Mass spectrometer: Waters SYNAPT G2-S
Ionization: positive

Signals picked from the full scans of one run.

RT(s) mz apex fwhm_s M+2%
566 832.5133 1.3e4 52 -
566 722.9607 1.3e4 52 -
566 101.0598 1.2e4 70 -
566 661.4042 1.2e4 56 -
566 744.1285 1.1e4 31 -
571 664.4324 4.4e4 17 -
571 832.5283 4.2e4 47 -
571 841.5325 4.1e4 61 -
571 810.5205 3.9e4 31 -
571 764.4816 3.5e4 38 -
571 739.4557 3.2e4 45 -
571 745.4668 3.0e4 31 -
571 791.4954 3.0e4 52 102
571 770.4883 3.0e4 61 -
571 843.5341 2.9e4 39 -
571 777.4841 2.9e4 39 -
571 743.4692 2.8e4 65 -
571 823.5134 2.7e4 36 -
571 705.4453 2.7e4 39 -
571 806.4992 2.6e4 47 -
571 845.5299 2.4e4 34 -
571 702.4412 2.1e4 31 -
571 794.5165 2.0e4 38 -
571 842.5228 2.0e4 39 -
571 783.5082 1.9e4 48 -
571 819.0144 1.8e4 30 -
571 746.9642 1.7e4 22 -
571 773.9957 1.6e4 43 -
571 785.9911 1.4e4 35 -
571 814.0181 1.4e4 43 -
571 818.0210 1.3e4 39 -
571 813.0134 1.3e4 34 -
571 767.8157 1.3e4 22 -
571 753.1406 1.2e4 39 -
571 792.1648 1.2e4 48 -
571 647.4058 1.1e4 22 -
571 830.8579 1.0e4 39 -
575 797.4973 4.2e4 43 -
575 759.4795 4.0e4 39 -
575 799.5027 3.6e4 92 87
575 746.4718 3.4e4 48 -
575 724.4502 3.3e4 34 -
575 779.4896 3.3e4 31 -
575 756.4748 3.2e4 52 -
575 693.4428 2.9e4 48 -
575 749.4705 2.9e4 31 -
575 844.5302 2.9e4 47 87
575 802.5075 2.9e4 43 -
575 835.5248 2.8e4 27 -
575 758.4793 2.7e4 48 -
575 830.5235 2.6e4 39 -
575 821.5273 2.6e4 39 -
575 691.4369 2.6e4 31 -
575 744.4695 2.6e4 52 -
575 814.5149 2.5e4 43 -
575 839.5357 2.5e4 66 -
575 692.4358 2.4e4 26 -
575 730.4537 2.4e4 23 -
575 735.4605 2.3e4 52 -
575 824.5310 2.3e4 40 -
575 721.4448 2.1e4 52 -
575 699.4405 2.1e4 65 -
575 808.5054 2.0e4 39 -
575 700.4424 1.9e4 70 -
575 685.4286 1.9e4 31 -
575 682.4308 1.8e4 34 -
575 809.5262 1.8e4 43 -
575 645.4030 1.8e4 43 -
575 660.4109 1.8e4 49 -
575 766.9864 1.8e4 40 -
575 723.9534 1.7e4 31 -
575 752.9718 1.7e4 34 -
575 750.4867 1.6e4 25 -
575 797.0011 1.6e4 43 -
575 774.9866 1.5e4 27 -
575 838.5483 1.5e4 38 -
575 769.9876 1.5e4 43 -
575 816.0114 1.5e4 31 -
575 654.4061 1.4e4 22 -
575 800.4945 1.4e4 39 -
575 701.9388 1.4e4 27 -
575 723.7909 1.4e4 22 -
575 704.4324 1.3e4 39 -
575 711.4611 1.3e4 43 -
575 738.1325 1.3e4 38 -
575 757.8106 1.3e4 27 -
575 714.1139 1.3e4 40 -
575 813.9165 1.3e4 39 -
575 709.1134 1.3e4 22 -
575 786.8304 1.3e4 31 -
575 805.1118 1.2e4 34 -
575 776.8858 1.2e4 30 -
575 772.8184 1.2e4 49 -
575 779.0940 1.1e4 39 -
575 758.8034 1.1e4 31 -
575 725.9561 1.1e4 27 -
575 747.6597 1.0e4 39 -
575 743.1363 1.0e4 27 -
580 788.4973 4.1e4 31 -
580 762.4777 3.4e4 30 -
580 837.5274 2.9e4 31 -
580 766.4951 2.8e4 30 -
580 795.5119 2.8e4 66 -
580 712.4458 2.7e4 43 -
580 822.5167 2.7e4 31 -
580 715.4476 2.7e4 52 -
580 806.5141 2.6e4 38 -
580 707.4555 2.6e4 40 -
580 784.4989 2.6e4 64 -
580 720.4520 2.4e4 61 -
580 734.4629 2.4e4 52 -
580 751.4714 2.4e4 30 -
580 733.4608 2.3e4 57 -
580 839.5439 2.3e4 52 -
580 750.4624 2.3e4 43 -
580 713.4532 2.2e4 34 -
580 726.4539 2.1e4 30 -
580 674.4210 1.9e4 34 -
580 706.4394 1.9e4 66 -
580 826.0217 1.7e4 22 -
580 677.4245 1.7e4 34 -
580 827.0223 1.7e4 30 -
580 744.4610 1.7e4 92 -
580 681.4371 1.7e4 47 -
580 755.9734 1.5e4 26 -
580 748.4623 1.5e4 21 -
580 741.6617 1.5e4 30 -
580 729.9677 1.4e4 39 -
580 741.9648 1.4e4 39 -
580 778.8949 1.4e4 34 -
580 780.4818 1.3e4 47 -
580 808.1120 1.2e4 26 -
580 774.0776 1.1e4 30 -
580 821.0149 1.1e4 39 -
580 715.6428 1.0e4 27 -
580 844.0308 9.9e3 34 -
584 803.5049 3.0e4 25 -
584 773.4866 3.0e4 65 -
584 828.5304 2.5e4 47 -
584 765.4757 2.4e4 39 -
584 740.4672 2.4e4 31 -
584 778.4868 2.3e4 52 -
584 651.3971 1.4e4 25 -
584 804.0041 1.3e4 18 -
584 781.9942 1.3e4 30 -
584 808.0092 1.3e4 39 -
584 782.6868 1.3e4 34 -
584 740.6704 1.2e4 30 -
584 743.8714 1.1e4 30 -
584 763.8876 9.5e3 60 -
589 790.5090 2.4e4 30 -
589 798.5140 2.2e4 52 -
589 771.4965 1.9e4 52 -
589 789.5132 1.6e4 39 -
589 781.6966 1.4e4 30 -
589 790.7010 1.3e4 30 -
589 800.1015 1.3e4 39 -
589 780.9969 1.2e4 26 -
589 782.9853 1.2e4 39 -
589 830.0233 1.1e4 25 -
589 792.0100 1.1e4 30 -
593 827.5403 1.2e4 47 -
593 831.5382 1.1e4 34 -
593 772.8931 1.1e4 21 -
593 785.0031 1.0e4 16 -
597 834.5315 1.8e4 56 -
597 782.5664 1.7e4 21 -
597 747.4691 1.6e4 51 -
597 793.3030 1.4e4 30 -
597 754.4819 1.2e4 30 -
597 830.5371 1.2e4 30 -
597 788.4903 9.0e3 66 -
597 803.3092 7.5e3 42 -
597 849.5277 7.4e3 21 -
602 786.5068 1.4e4 55 -
602 808.5172 9.1e3 38 -
602 833.2813 8.2e3 17 -
602 801.5249 7.9e3 55 -
602 821.2803 7.9e3 21 -
602 751.2865 7.7e3 47 -
602 847.5540 7.4e3 38 -
602 797.5244 7.0e3 92 -
602 707.2638 6.9e3 30 -
605 691.4356 9.2e3 22 -
605 812.5314 9.1e3 35 -
605 766.6902 8.6e3 59 -
605 797.1030 8.5e3 50 -
605 763.9856 8.4e3 17 -
605 758.6787 7.7e3 22 -
605 788.0975 7.3e3 42 -
610 815.5285 1.3e4 33 -
610 810.0238 8.9e3 30 -
610 749.0793 8.7e3 21 -
610 808.9101 7.5e3 17 -
610 846.7969 6.5e3 21 -
614 788.5097 1.1e4 42 -
614 787.1062 6.5e3 50 -
614 788.0093 6.5e3 50 -
619 778.5018 1.6e4 34 -
619 824.5370 1.4e4 54 -
